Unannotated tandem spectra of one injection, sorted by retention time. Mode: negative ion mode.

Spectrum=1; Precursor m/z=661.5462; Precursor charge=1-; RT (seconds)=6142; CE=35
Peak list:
293.205,18
299.299,98
339.301,13
361.412,13
407.156,23
517.762,14
543.493,13
548.329,15
565.662,13
567.552,15
587.716,29
593.445,25
599.873,15
606.970,33
615.602,37
617.738,61
625.187,98
626.427,63
631.472,17
643.528,100
645.701,65
646.429,17
$$$$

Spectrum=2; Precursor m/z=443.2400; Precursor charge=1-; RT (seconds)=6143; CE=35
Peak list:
137.020,6
178.916,8
185.143,8
240.790,6
253.017,10
277.291,7
313.361,7
335.333,15
339.094,8
353.238,28
372.726,9
374.027,10
387.444,83
388.421,9
389.461,22
398.453,16
404.734,6
407.366,100
415.467,8
424.290,37
425.423,63
435.365,10
$$$$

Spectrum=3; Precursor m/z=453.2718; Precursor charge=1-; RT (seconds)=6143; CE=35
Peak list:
407.337,100
434.635,1
435.286,4
$$$$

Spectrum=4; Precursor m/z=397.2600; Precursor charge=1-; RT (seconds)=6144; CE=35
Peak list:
153.170,3
193.000,2
228.192,3
265.199,4
281.336,3
309.291,6
311.336,2
312.904,2
325.323,100
333.328,1
337.291,4
339.378,23
341.287,2
343.276,76
343.935,4
353.341,13
354.408,3
355.304,2
367.698,1
379.328,37
387.115,1
391.103,3
$$$$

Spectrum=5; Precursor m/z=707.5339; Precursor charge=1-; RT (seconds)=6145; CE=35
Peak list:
263.196,3
277.134,5
278.294,6
299.365,100
300.318,33
561.569,3
562.468,7
626.859,6
630.099,4
639.096,6
644.535,5
645.637,3
654.520,20
662.248,24
663.876,3
664.527,4
670.677,4
672.147,5
674.024,4
689.729,28
690.750,23
691.823,8
$$$$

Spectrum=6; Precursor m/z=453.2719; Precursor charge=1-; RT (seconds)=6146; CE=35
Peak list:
407.334,100
435.117,5
$$$$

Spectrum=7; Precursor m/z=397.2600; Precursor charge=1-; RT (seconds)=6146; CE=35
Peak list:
133.011,2
269.196,2
271.206,2
293.197,4
295.115,4
303.379,4
309.282,2
316.978,2
325.355,84
327.078,2
337.390,3
339.284,7
343.241,100
345.426,3
351.289,8
353.363,21
361.287,8
367.412,9
368.851,5
379.254,32
391.417,2
393.253,4
$$$$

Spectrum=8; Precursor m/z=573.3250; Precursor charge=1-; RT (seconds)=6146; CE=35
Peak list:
519.481,100
555.561,2
$$$$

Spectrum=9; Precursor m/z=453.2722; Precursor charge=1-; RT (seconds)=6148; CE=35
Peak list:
407.351,100
435.305,4
$$$$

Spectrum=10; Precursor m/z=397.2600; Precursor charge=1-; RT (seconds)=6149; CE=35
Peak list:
151.190,1
195.173,2
299.126,1
307.062,1
313.220,1
325.317,100
333.109,1
335.317,10
337.367,2
339.400,11
343.315,68
354.197,1
363.330,3
366.759,3
378.344,5
379.237,23
379.877,3
391.230,2
$$$$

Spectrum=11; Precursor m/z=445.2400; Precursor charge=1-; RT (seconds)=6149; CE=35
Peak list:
144.938,51
211.214,32
251.251,23
291.265,25
321.306,21
337.126,20
339.294,31
353.383,58
355.776,25
381.003,45
387.317,66
388.422,65
390.367,29
399.273,48
400.113,23
401.214,69
401.874,33
407.318,68
408.247,98
409.391,100
425.073,19
427.300,82
$$$$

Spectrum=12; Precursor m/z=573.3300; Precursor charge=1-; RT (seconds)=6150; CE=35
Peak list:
519.544,100
$$$$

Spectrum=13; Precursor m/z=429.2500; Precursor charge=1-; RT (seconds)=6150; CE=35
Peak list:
175.911,5
211.215,7
255.188,5
263.161,10
281.225,20
299.268,5
311.708,7
325.070,12
339.318,89
341.394,100
343.413,13
355.306,19
367.176,15
369.088,18
383.213,19
391.286,7
393.075,10
396.437,11
401.391,7
411.311,90
413.112,6
414.262,6
$$$$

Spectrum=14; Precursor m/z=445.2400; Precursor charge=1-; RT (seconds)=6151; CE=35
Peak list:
145.027,100
299.332,12
327.347,23
335.369,24
336.402,13
341.330,14
353.438,28
355.291,24
358.224,29
359.292,17
381.234,15
388.360,38
389.419,39
390.342,26
397.417,16
400.409,16
401.338,67
407.502,36
408.373,26
409.375,21
427.517,34
429.138,22
$$$$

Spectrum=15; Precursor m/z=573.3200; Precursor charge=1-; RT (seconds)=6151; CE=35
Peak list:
519.439,100
536.883,1
554.682,1
555.515,2
$$$$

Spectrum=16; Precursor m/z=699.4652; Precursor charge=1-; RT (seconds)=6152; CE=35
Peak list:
285.261,18
431.198,23
445.654,12
456.263,18
529.414,14
544.648,16
561.709,12
567.969,12
582.448,10
607.458,12
621.072,11
624.103,11
636.632,12
639.192,12
645.683,11
652.617,10
653.421,24
654.650,11
661.045,10
663.227,100
680.353,17
681.328,50
$$$$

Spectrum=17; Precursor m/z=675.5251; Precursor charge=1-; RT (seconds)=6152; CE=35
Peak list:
269.136,14
279.257,31
311.389,13
376.379,14
379.456,16
389.272,19
451.797,15
459.514,14
491.327,12
517.127,12
593.107,41
601.444,35
605.325,31
613.019,100
614.366,26
615.725,79
619.856,37
633.172,63
633.935,13
635.400,21
641.294,98
659.763,89
$$$$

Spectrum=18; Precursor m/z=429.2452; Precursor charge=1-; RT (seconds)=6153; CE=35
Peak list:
160.968,10
175.917,8
179.132,8
182.985,8
281.345,9
299.134,26
323.254,7
325.346,34
331.246,7
339.356,97
341.365,100
343.114,27
357.286,10
367.267,9
369.333,10
384.355,16
385.332,21
393.138,11
410.192,16
411.299,100
413.086,17
414.289,11
$$$$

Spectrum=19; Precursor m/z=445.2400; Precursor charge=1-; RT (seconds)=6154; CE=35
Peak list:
144.993,100
337.019,12
339.397,10
341.312,11
353.262,21
354.370,22
355.367,17
384.736,17
386.343,14
387.330,12
388.378,22
389.461,29
399.306,20
400.660,21
401.432,39
407.386,19
408.296,37
409.005,30
411.312,12
417.178,17
427.425,41
429.168,15
$$$$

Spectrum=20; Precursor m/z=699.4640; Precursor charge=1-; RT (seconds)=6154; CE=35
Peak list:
329.218,21
398.006,26
446.462,39
447.215,26
471.405,27
499.294,32
504.335,21
507.469,21
557.575,28
559.485,86
569.432,53
600.823,37
609.551,21
639.933,48
643.151,56
661.702,62
662.973,100
663.591,48
680.743,65
681.541,71
683.630,59
684.675,31
$$$$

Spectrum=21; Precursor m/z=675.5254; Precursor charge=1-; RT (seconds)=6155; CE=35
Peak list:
269.109,12
327.344,12
379.322,6
418.991,6
435.495,7
547.759,8
583.604,7
596.662,11
605.251,5
613.043,35
615.675,38
623.022,7
623.635,9
631.294,6
632.619,33
633.533,7
639.474,9
640.519,14
641.656,60
658.765,22
659.776,100
660.781,5
$$$$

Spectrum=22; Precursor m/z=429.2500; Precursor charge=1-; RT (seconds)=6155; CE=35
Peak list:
150.994,6
158.843,10
179.064,11
253.206,6
263.313,12
323.248,7
327.251,6
335.404,9
339.315,100
341.312,55
343.169,8
355.146,15
357.315,15
367.310,5
382.240,5
391.181,5
393.225,20
397.284,6
410.297,19
411.401,72
413.254,9
414.479,6
$$$$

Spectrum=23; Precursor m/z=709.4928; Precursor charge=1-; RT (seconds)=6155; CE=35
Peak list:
295.208,73
299.289,100
300.341,60
329.294,11
368.937,35
408.855,12
428.301,9
551.993,10
589.580,48
618.765,10
644.519,13
651.772,9
653.203,37
655.520,83
662.862,81
663.549,32
665.535,29
666.383,22
672.446,9
673.585,58
690.665,26
691.653,50
$$$$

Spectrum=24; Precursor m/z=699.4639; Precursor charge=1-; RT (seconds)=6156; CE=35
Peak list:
242.977,20
293.851,20
295.948,29
299.326,22
343.223,31
349.317,18
367.788,18
387.090,19
438.323,20
571.615,32
589.555,18
602.191,19
627.295,30
639.465,23
640.504,18
641.622,25
643.251,27
651.222,24
662.916,57
663.675,22
680.770,32
683.528,100
$$$$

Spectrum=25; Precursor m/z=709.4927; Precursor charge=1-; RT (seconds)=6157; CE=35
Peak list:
277.216,53
299.331,53
301.274,8
329.405,6
368.906,6
387.398,100
403.276,6
454.929,8
523.183,6
589.400,7
597.437,5
635.314,5
649.645,7
650.573,6
651.794,12
653.472,27
655.469,53
663.098,57
663.704,9
673.199,22
680.154,6
691.005,27
$$$$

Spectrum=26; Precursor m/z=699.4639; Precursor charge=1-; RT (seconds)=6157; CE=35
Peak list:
269.056,3
277.282,4
293.300,4
299.303,7
419.468,4
447.344,54
449.356,3
480.371,5
481.515,5
595.861,3
619.564,4
627.119,3
653.516,4
654.316,5
662.364,3
664.145,4
664.876,4
681.496,15
682.448,9
683.694,100
685.094,11
685.791,56
$$$$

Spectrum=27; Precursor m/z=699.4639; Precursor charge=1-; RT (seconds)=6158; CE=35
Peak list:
255.192,7
309.284,4
419.501,4
430.470,4
445.325,4
447.340,51
448.396,17
449.326,8
463.434,6
471.436,4
603.509,3
647.376,8
654.256,8
655.273,11
659.374,5
663.287,6
665.274,5
682.339,10
683.538,98
684.664,61
685.602,100
686.694,46
$$$$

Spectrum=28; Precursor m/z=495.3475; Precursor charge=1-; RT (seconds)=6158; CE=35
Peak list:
242.017,6
243.106,5
347.152,4
397.330,6
405.667,6
419.369,7
421.783,5
431.067,59
432.857,11
435.676,25
437.262,6
450.466,10
451.486,52
457.267,100
458.366,24
459.353,66
460.306,18
476.261,15
477.449,86
478.518,24
479.351,20
480.382,7
$$$$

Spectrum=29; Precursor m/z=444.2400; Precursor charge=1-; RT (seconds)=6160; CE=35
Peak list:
242.027,8
255.295,10
281.341,14
297.226,8
299.082,7
302.758,8
328.325,6
337.290,18
338.355,8
353.383,33
355.353,18
381.331,7
387.355,55
389.330,17
399.429,25
400.324,14
406.680,19
407.391,100
416.345,16
425.415,16
426.153,20
427.393,8
$$$$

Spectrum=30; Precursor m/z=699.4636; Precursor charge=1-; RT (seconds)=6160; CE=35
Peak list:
291.348,5
399.401,3
433.720,3
445.454,7
447.364,38
455.731,3
461.554,5
463.485,5
587.629,3
607.434,5
642.312,3
643.260,4
653.906,13
656.508,4
661.790,4
662.945,5
671.448,4
681.813,13
682.557,6
683.609,100
684.987,19
685.785,60
$$$$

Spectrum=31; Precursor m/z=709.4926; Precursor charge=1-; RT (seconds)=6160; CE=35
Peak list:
277.226,28
285.078,3
311.274,34
312.104,3
329.387,4
369.240,11
387.341,100
405.879,5
445.535,4
523.487,5
589.481,5
637.381,7
645.365,5
649.654,4
653.461,22
655.415,24
662.269,6
663.146,36
665.315,14
673.226,16
690.665,14
691.707,19
$$$$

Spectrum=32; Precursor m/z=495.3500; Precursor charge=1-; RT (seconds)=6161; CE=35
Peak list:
241.026,6
242.791,4
245.184,3
340.064,4
393.353,3
408.253,5
409.718,6
431.109,30
435.036,4
437.396,9
449.080,4
450.380,6
451.529,25
457.339,59
458.172,21
459.295,37
460.254,5
475.529,3
477.290,100
478.436,11
493.206,3
495.352,6
$$$$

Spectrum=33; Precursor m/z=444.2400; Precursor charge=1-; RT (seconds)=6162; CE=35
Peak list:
178.971,11
188.774,7
274.161,8
283.099,10
325.321,7
336.403,9
345.347,6
349.085,7
353.320,23
369.430,9
371.232,20
382.407,7
387.393,100
388.391,10
389.434,21
390.309,15
399.351,26
400.273,22
408.386,39
413.499,11
425.320,34
426.372,31
$$$$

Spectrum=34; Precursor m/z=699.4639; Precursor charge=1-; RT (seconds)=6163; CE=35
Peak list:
278.145,4
364.284,3
428.194,3
445.502,7
447.383,65
463.711,3
567.735,4
583.669,3
592.658,3
603.742,3
624.482,4
640.579,3
656.683,4
658.740,3
661.802,6
664.326,8
671.729,4
673.677,4
681.215,3
682.221,4
683.576,100
685.628,75
$$$$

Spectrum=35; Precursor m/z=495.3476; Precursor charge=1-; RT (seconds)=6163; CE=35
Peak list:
224.834,7
257.225,9
365.277,8
409.432,16
422.961,14
431.174,49
433.504,65
437.469,10
449.507,11
451.197,36
452.396,11
453.406,7
457.256,73
458.234,31
459.439,71
460.412,10
467.284,8
475.065,15
477.361,100
478.900,60
480.226,9
481.482,6
$$$$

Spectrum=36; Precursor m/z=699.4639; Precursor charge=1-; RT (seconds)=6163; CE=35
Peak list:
255.287,11
263.247,7
325.242,14
387.350,7
429.323,7
445.170,6
447.299,77
448.377,21
581.163,4
611.394,6
640.325,7
641.368,4
646.627,6
655.027,10
657.124,5
663.479,5
664.625,6
665.443,5
683.696,100
684.683,40
685.699,96
686.716,31
$$$$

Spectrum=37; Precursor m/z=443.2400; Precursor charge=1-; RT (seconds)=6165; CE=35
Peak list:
174.091,5
179.085,7
197.037,6
271.279,5
281.335,10
283.227,5
295.150,5
313.014,11
335.122,11
337.130,11
339.274,5
353.342,37
355.317,12
371.282,9
387.346,64
389.387,18
399.352,16
404.221,5
404.906,10
407.335,100
424.422,33
425.256,27
$$$$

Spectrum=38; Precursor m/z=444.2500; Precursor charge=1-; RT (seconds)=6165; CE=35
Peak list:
199.012,8
259.087,12
277.208,29
292.808,9
296.700,13
321.330,15
340.833,7
353.243,40
357.330,8
369.023,12
382.727,9
386.681,9
387.477,81
388.411,10
389.340,43
399.322,33
400.252,25
406.768,8
407.463,87
408.359,34
425.451,100
426.357,48
$$$$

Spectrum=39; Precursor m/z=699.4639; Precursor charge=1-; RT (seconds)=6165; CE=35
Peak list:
255.288,4
301.168,4
325.357,6
394.358,4
431.272,8
447.266,75
448.279,10
495.488,3
605.416,3
608.721,5
628.599,6
654.685,6
655.544,8
657.634,6
665.162,10
665.803,9
669.450,4
682.754,6
683.602,100
684.665,79
685.605,98
686.678,34
$$$$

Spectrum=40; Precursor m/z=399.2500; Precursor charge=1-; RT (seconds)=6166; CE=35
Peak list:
134.939,3
211.166,3
216.814,2
229.252,4
234.974,2
269.246,3
273.303,2
297.349,11
321.374,2
325.362,100
337.310,20
339.303,16
341.289,17
343.315,79
345.399,28
352.708,5
355.227,26
363.092,4
371.360,5
372.027,3
380.350,4
381.333,64
$$$$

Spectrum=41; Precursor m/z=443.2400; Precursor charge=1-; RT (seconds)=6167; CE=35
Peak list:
141.156,7
150.942,7
179.136,11
253.117,18
259.262,8
273.092,8
277.305,11
281.019,8
335.293,7
337.233,18
339.284,13
353.338,65
355.209,13
357.365,11
380.360,9
381.840,21
387.356,87
389.290,15
398.467,11
407.450,100
424.326,20
425.376,40
$$$$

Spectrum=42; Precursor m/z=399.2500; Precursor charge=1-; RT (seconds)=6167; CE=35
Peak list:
152.998,12
225.076,4
245.257,8
255.302,5
281.347,8
283.308,6
297.296,13
324.711,8
325.374,100
327.170,29
337.318,21
339.411,17
342.161,4
343.406,81
353.249,8
355.168,13
361.159,12
362.901,17
366.896,8
371.202,17
381.091,79
381.696,7
$$$$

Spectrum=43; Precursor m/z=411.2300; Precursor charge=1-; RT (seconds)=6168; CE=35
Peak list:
146.031,3
173.197,3
310.334,2
313.341,4
329.371,2
333.295,3
339.376,100
341.277,2
351.378,17
353.399,3
356.130,5
357.204,33
357.828,2
364.444,3
367.035,25
373.166,4
375.189,10
390.316,5
391.364,6
392.406,77
393.369,63
395.160,4
$$$$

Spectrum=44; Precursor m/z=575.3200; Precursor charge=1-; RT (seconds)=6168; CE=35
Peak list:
461.513,1
517.901,1
519.490,76
520.492,100
521.426,73
538.625,2
539.348,4
$$$$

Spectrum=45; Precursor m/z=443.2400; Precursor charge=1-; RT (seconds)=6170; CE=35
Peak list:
178.976,14
235.066,12
295.150,15
313.301,10
335.279,19
337.396,9
339.123,35
342.837,8
352.428,12
353.369,57
369.267,11
382.285,10
383.375,8
387.432,34
388.702,7
389.303,11
397.438,24
399.441,7
405.382,8
407.421,100
424.509,7
425.360,32
$$$$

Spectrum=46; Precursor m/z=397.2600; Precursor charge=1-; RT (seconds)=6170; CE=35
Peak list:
171.080,1
240.236,2
293.233,3
303.139,3
308.840,5
311.262,4
323.301,4
325.312,100
326.819,1
328.315,2
336.909,3
337.719,1
339.363,19
341.375,1
351.359,4
352.781,7
357.333,1
359.146,1
361.354,6
369.317,2
379.243,34
391.308,3
$$$$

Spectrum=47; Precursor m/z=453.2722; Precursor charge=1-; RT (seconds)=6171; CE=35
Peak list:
407.419,100
409.399,1
435.181,5
$$$$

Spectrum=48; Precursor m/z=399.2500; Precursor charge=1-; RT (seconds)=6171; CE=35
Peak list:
253.201,11
255.283,7
281.184,7
285.154,3
289.126,6
296.960,3
313.160,7
316.127,4
323.384,4
325.277,100
331.364,7
335.316,9
337.370,10
339.320,20
341.372,19
343.387,78
345.042,22
353.140,11
355.257,17
361.314,4
380.464,10
381.427,50
$$$$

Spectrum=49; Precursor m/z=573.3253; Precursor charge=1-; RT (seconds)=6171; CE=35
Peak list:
461.402,3
463.540,2
519.481,88
520.458,100
521.477,48
531.242,3
537.461,1
538.994,3
556.634,1
557.355,3
$$$$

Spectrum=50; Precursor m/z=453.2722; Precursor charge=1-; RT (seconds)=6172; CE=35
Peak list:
200.831,1
407.330,100
409.416,2
435.094,5
$$$$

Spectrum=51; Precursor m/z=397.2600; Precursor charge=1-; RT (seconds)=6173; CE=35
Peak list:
239.074,2
239.979,2
263.255,3
265.155,4
297.169,2
303.227,3
307.356,1
309.298,2
317.236,2
323.222,2
339.298,9
343.375,100
352.922,12
358.325,2
359.145,2
369.247,3
379.391,21
$$$$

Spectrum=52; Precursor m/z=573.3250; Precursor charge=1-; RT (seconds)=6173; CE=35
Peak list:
519.455,100
555.551,1
$$$$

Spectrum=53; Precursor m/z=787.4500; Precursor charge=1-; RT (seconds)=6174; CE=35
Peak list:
295.364,1
441.337,3
454.344,12
455.488,20
456.298,100
457.253,39
603.228,1
713.435,1
727.195,1
729.990,1
742.749,2
743.495,2
748.462,6
749.585,7
750.580,13
751.565,11
768.948,3
769.721,1
$$$$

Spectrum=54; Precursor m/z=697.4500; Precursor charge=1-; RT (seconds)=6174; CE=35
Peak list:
311.379,18
357.040,14
396.229,14
447.273,16
498.282,15
540.350,21
569.363,17
581.329,16
601.746,27
623.797,22
632.155,15
639.770,45
649.759,17
650.840,18
653.235,21
660.978,88
661.661,100
666.389,17
667.564,27
678.766,44
679.614,32
689.659,29
$$$$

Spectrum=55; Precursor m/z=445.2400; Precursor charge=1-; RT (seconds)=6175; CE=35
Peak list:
225.034,7
261.084,7
275.070,8
310.108,8
338.093,15
339.321,8
340.396,16
353.362,24
354.096,13
371.420,18
375.213,9
381.073,23
383.380,8
388.345,17
389.459,20
398.022,14
401.276,100
407.333,44
408.375,25
409.387,32
426.938,41
427.719,9
$$$$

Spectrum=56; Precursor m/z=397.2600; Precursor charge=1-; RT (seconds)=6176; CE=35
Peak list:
129.078,2
181.077,3
193.166,1
307.344,2
315.283,2
319.363,1
323.163,1
325.318,100
327.235,2
335.149,4
339.311,7
343.310,68
351.347,7
352.431,1
353.289,11
355.105,2
361.279,3
372.117,1
379.345,38
380.200,2
381.370,1
$$$$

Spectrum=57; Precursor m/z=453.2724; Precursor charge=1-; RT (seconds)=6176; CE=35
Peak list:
407.336,100
409.393,1
435.070,5
$$$$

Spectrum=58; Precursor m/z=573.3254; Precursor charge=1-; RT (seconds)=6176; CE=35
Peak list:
519.433,100
536.609,1
554.619,1
555.588,1
$$$$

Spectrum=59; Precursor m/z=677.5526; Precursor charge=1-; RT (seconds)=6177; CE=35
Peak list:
279.215,30
311.186,24
313.106,16
363.222,17
397.122,28
545.786,13
585.602,13
593.292,17
593.923,14
603.593,32
609.055,14
613.433,28
615.773,61
617.637,21
619.637,18
623.141,54
631.599,15
633.671,28
635.670,14
641.686,18
659.643,100
660.902,18
$$$$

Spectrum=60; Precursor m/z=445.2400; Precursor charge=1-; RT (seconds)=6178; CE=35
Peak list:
151.049,12
259.311,18
298.076,12
321.181,38
323.374,24
337.191,32
339.117,19
353.382,26
371.441,12
372.364,19
381.023,57
383.336,20
385.092,16
388.338,22
389.409,65
393.172,12
401.433,100
407.364,95
408.391,40
409.378,76
426.818,62
427.764,12
$$$$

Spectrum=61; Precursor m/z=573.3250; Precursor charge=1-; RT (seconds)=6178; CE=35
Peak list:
519.460,100
535.622,1
555.459,1
$$$$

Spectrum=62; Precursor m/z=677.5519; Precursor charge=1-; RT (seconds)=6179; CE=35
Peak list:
269.286,16
279.273,36
341.188,32
397.693,20
473.515,18
509.379,18
547.707,14
572.642,16
573.353,22
603.441,29
605.052,27
613.093,14
615.654,53
617.556,14
623.211,43
631.652,39
633.288,44
639.404,17
641.325,100
659.084,31
659.715,66
674.827,27
$$$$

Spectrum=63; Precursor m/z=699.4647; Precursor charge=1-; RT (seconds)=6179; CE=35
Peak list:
241.130,9
277.220,10
293.216,25
429.161,14
447.368,22
449.326,35
510.511,11
557.692,17
606.751,18
629.813,12
636.459,13
637.549,21
638.910,13
639.631,14
645.441,21
649.138,11
654.986,16
662.133,27
663.298,100
681.235,16
682.739,10
683.744,14
$$$$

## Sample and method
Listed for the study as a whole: food metagenome, blank sample
MS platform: LTQ-FT (Thermo Fisher Scientific)
Sample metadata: organism: food metagenome; food: Tofu
Study: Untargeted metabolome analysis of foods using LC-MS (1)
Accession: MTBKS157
